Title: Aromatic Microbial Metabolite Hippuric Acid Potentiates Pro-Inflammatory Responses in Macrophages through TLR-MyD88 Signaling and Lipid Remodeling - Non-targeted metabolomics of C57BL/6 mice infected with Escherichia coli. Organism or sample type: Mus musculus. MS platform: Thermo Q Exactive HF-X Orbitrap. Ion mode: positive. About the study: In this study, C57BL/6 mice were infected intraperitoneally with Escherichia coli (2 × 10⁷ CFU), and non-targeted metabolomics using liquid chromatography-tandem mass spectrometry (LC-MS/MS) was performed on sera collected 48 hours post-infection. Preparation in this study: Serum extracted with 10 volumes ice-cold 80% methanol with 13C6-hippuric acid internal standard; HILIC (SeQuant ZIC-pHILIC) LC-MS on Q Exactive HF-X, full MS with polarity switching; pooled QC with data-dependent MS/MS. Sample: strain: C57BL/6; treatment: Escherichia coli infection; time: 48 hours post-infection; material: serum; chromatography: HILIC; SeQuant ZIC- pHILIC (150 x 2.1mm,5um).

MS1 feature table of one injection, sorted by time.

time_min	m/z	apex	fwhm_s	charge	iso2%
7.17	114.067	1.1e6	4	-	-
7.17	196.097	8.8e5	13	-	-
7.17	118.096	6.6e5	6	-	-
7.17	274.077	4.4e5	7	-	-
7.17	367.144	3.9e5	12	-	-
7.17	244.112	3.6e5	11	-	-
7.17	385.888	3.4e5	12	-	-
7.17	100.040	2.7e5	19	-	-
7.19	212.102	1.6e6	74	-	-
7.19	53.024	1.5e6	123	-	-
7.19	214.100	1.3e6	29	-	-
7.19	215.095	7.3e5	82	-	-
7.19	578.830	6.1e5	9	-	-
7.19	153.076	5.3e5	12	-	-
7.19	212.121	5.3e5	27	-	-
7.19	126.055	3.9e5	9	-	-
7.19	258.109	2.9e5	11	-	-
7.21	84.081	1.9e6	12	-	-
7.21	213.095	1.2e6	65	-	-
7.21	660.023	4.6e5	17	-	-
7.21	386.223	4.0e5	7	-	-
7.21	188.103	3.8e5	20	-	-
7.23	90.055	5.9e6	4	-	-
7.25	160.097	3.1e6	9	-	-
7.25	212.100	1.7e6	15	1	-
7.25	334.186	6.9e5	10	1	-
7.25	159.113	6.6e5	13	-	-
7.25	238.075	6.6e5	8	-	-
7.25	332.186	2.7e5	44	-	-
7.27	77.091	2.5e6	13	-	-
7.27	162.077	1.6e6	7	-	-
7.27	119.084	1.0e6	12	-	-
7.27	123.097	9.2e5	12	-	-
7.27	329.175	5.1e5	15	-	-
7.27	80.050	4.7e5	21	-	-
7.27	236.150	2.7e5	7	-	-
7.29	195.123	3.0e6	52	-	-
7.29	235.166	1.2e6	11	-	-
7.29	116.068	1.1e6	4	-	-
7.29	162.051	4.8e5	12	-	-
